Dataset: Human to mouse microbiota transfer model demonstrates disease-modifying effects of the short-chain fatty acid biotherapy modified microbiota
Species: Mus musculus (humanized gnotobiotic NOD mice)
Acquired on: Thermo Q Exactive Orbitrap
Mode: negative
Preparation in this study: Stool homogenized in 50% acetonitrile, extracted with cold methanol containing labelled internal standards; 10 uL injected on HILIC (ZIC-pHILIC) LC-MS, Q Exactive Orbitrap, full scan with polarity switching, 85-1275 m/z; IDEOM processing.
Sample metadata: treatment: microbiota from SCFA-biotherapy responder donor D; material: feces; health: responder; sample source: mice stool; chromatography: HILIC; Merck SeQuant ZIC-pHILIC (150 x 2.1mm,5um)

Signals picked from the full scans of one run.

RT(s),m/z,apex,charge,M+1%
803,330.0807,6.1e5,-,-
803,327.1168,5.0e5,-,-
803,404.0414,2.7e5,-,-
804,279.0963,3.3e5,-,-
804,809.2560,3.0e5,-,-
805,285.0844,1.5e6,-,-
805,368.0446,1.2e6,-,-
805,318.1308,6.9e5,-,-
805,309.1019,6.2e5,1,30
805,229.0828,5.9e5,-,-
805,189.0769,5.5e5,-,-
805,307.0665,4.2e5,-,-
805,115.0036,3.0e5,-,-
806,257.1143,1.8e6,-,-
806,87.0086,2.7e5,-,-
806,192.0879,2.6e5,-,-
807,295.1036,1.3e6,1,16
808,247.0822,5.8e5,-,-
808,331.0809,3.3e5,-,-
808,137.9866,8.5e5,-,-
808,187.0612,6.9e5,-,-
808,294.0845,5.0e5,-,-
808,321.1682,4.3e5,-,-
808,247.0936,3.1e5,-,-
808,311.0380,2.7e5,-,-
808,235.0462,2.6e5,-,-
810,191.0673,1.2e6,-,-
810,175.0724,1.1e6,-,-
810,367.0475,4.8e5,-,-
810,288.0841,3.6e5,-,-
810,269.0661,3.2e5,-,-
810,430.1577,3.2e5,-,-
811,207.0509,6.3e5,-,-
811,226.0835,5.9e5,-,-
811,331.1986,3.5e5,-,-
811,355.1505,2.9e5,-,-
811,276.1274,2.6e5,-,-
812,271.1299,7.9e5,-,-
812,306.1062,5.3e5,-,-
812,285.1292,4.3e5,-,-
812,234.0441,3.8e5,-,-
812,278.0884,3.5e5,-,-
813,163.0248,6.1e5,-,-
813,159.0662,4.5e5,-,-
813,125.5277,2.7e5,-,-
814,302.1357,2.4e6,-,-
814,563.1400,7.7e5,1,35
814,187.1088,3.5e5,-,-
814,297.1067,3.5e5,-,-
814,324.1180,3.4e5,-,-
815,418.1466,1.1e6,1,18
817,275.1250,2.7e6,-,-
817,224.0202,5.1e5,-,-
817,440.2548,4.0e5,-,-
817,239.0770,3.7e5,-,-
817,359.1924,3.7e5,-,-
817,591.2027,3.7e5,-,-
817,303.1390,3.4e5,-,-
818,340.1511,1.5e6,1,18
818,252.0627,1.5e6,1,13
818,363.1665,9.7e5,1,17
818,212.0565,8.2e5,-,-
818,195.0081,5.5e5,-,-
818,301.1881,3.8e5,-,-
818,212.0675,2.8e5,-,-
819,258.0615,6.5e5,-,-
819,276.1402,4.0e5,-,-
819,360.0511,3.3e5,-,-
820,189.0476,6.8e5,-,-
820,294.0086,6.5e5,-,-
820,345.1057,3.6e5,-,-
821,224.0564,1.4e6,-,-
821,272.0892,9.3e5,-,-
821,301.1044,6.6e5,-,-
821,215.0327,3.8e5,-,-
821,185.0125,3.8e5,-,-
821,123.0694,3.4e5,-,-
821,253.1193,3.3e5,-,-
822,250.0449,1.0e6,-,-
822,358.0554,8.0e5,-,-
822,123.0451,4.0e5,-,-
823,191.0562,2.1e6,1,8
823,228.0366,2.0e6,-,-
823,355.1135,1.1e6,-,-
823,222.0195,4.6e5,-,-
823,358.2096,2.7e5,-,-
824,154.0181,1.1e6,-,-
824,333.1312,7.5e5,-,-
824,160.0615,6.7e5,-,-
824,238.0832,5.9e5,-,-
824,107.0488,4.6e5,-,-
824,311.0992,2.6e5,-,-
825,281.0270,1.5e6,-,-
825,456.1737,5.2e5,-,-
825,211.0836,4.8e5,-,-
825,186.5748,3.0e5,-,-
826,175.0611,3.8e5,-,-
826,277.1049,3.6e5,-,-
826,342.1054,2.8e5,-,-
827,286.1048,1.0e6,-,-
827,219.0877,3.2e5,-,-
827,359.1453,3.0e5,-,-
827,135.0451,3.0e5,-,-
828,182.9968,2.5e6,-,-
828,205.0353,1.6e6,-,-
828,280.1048,4.3e5,-,-
829,218.0782,8.6e5,-,-
829,296.0767,7.5e5,-,-
829,312.1203,3.1e5,-,-
829,373.1367,3.1e5,-,-
830,231.0985,2.2e6,1,9
830,258.0732,7.8e5,-,-
830,182.0571,5.9e5,-,-
830,431.1779,4.4e5,-,-
830,449.1293,4.2e5,-,-
830,239.1149,1.8e6,1,13
830,203.1037,9.8e5,-,-
830,266.0280,5.3e5,-,-
830,315.0944,3.6e5,-,-
830,227.0561,3.3e5,-,-
831,191.0197,1.0e6,-,-
831,197.0125,5.3e5,-,-
831,502.1791,4.3e5,-,-
831,516.1007,3.7e5,2,72
832,310.0929,3.9e5,-,-
832,305.1010,3.1e5,-,-
832,1033.2063,2.7e5,-,-
833,343.7319,2.9e5,3,74
833,186.0520,2.8e5,-,-
834,274.0812,8.3e5,-,-
834,225.0402,3.5e5,-,-
834,343.0608,3.3e5,-,-
835,275.0887,9.4e5,-,-
835,176.0442,5.9e5,-,-
836,292.0911,6.0e5,-,-
836,335.0917,4.5e5,-,-
836,204.0334,3.6e5,-,-
838,155.0654,9.6e5,-,-
838,272.1729,9.5e5,1,16
838,245.0778,3.9e5,-,-
839,345.1417,4.4e5,-,-
840,224.0677,1.1e6,-,-
840,350.1580,3.3e5,-,-
840,181.0717,1.3e6,1,8
840,299.1363,1.2e6,1,15
840,371.1575,3.6e5,-,-
840,263.0882,3.1e5,-,-
840,152.0641,2.6e5,-,-
841,284.0388,4.1e5,-,-
843,244.1666,1.4e6,1,16
843,305.0866,9.5e5,-,-
843,247.1299,6.7e5,-,-
844,176.0564,1.1e6,1,11
845,181.0288,8.0e5,-,-
846,257.0781,6.3e5,-,-
846,185.0567,4.8e5,-,-
846,204.0709,3.2e5,-,-
846,318.0960,2.8e5,-,-
847,385.0929,1.2e6,1,23
847,300.1203,7.2e5,-,-
848,333.0282,2.6e5,-,-
850,472.1585,8.1e5,1,26
850,267.0985,1.3e6,1,17
850,223.1088,8.8e5,1,12
850,146.0611,7.9e5,-,-
850,202.0357,6.0e5,-,-
850,311.1227,5.0e5,-,-
850,209.0665,4.9e5,-,-
850,283.1050,3.4e5,-,-
851,202.0833,1.0e6,-,-
851,190.0510,1.0e6,-,-
851,217.1192,6.6e5,-,-
851,161.9992,4.3e5,-,-
851,295.1298,3.1e5,-,-
852,288.1207,1.2e6,1,14
852,335.1461,8.1e5,-,-
852,237.0616,8.1e5,-,-
852,187.0723,4.2e5,-,-
853,261.1092,7.8e5,-,-
853,239.0441,4.4e5,-,-
853,217.0479,2.7e5,-,-
853,313.0565,2.7e5,-,-
854,275.1249,1.3e6,1,11
854,248.0774,9.4e5,-,-
854,164.0115,5.9e5,-,-
854,259.0574,3.4e5,-,-
854,262.0413,2.7e5,-,-
854,345.1058,2.6e5,-,-
855,245.0432,1.7e6,1,11
855,314.0861,1.0e6,-,-
856,329.0303,1.2e6,1,11
857,269.1142,7.9e5,-,-
857,226.0273,4.9e5,-,-
858,509.0933,6.4e5,-,-
858,344.0057,4.2e5,-,-
859,218.0669,2.0e6,1,11
859,488.3085,6.7e5,-,-
860,221.0667,1.3e6,-,-
860,207.9920,5.6e5,-,-
860,170.8332,3.9e5,-,-
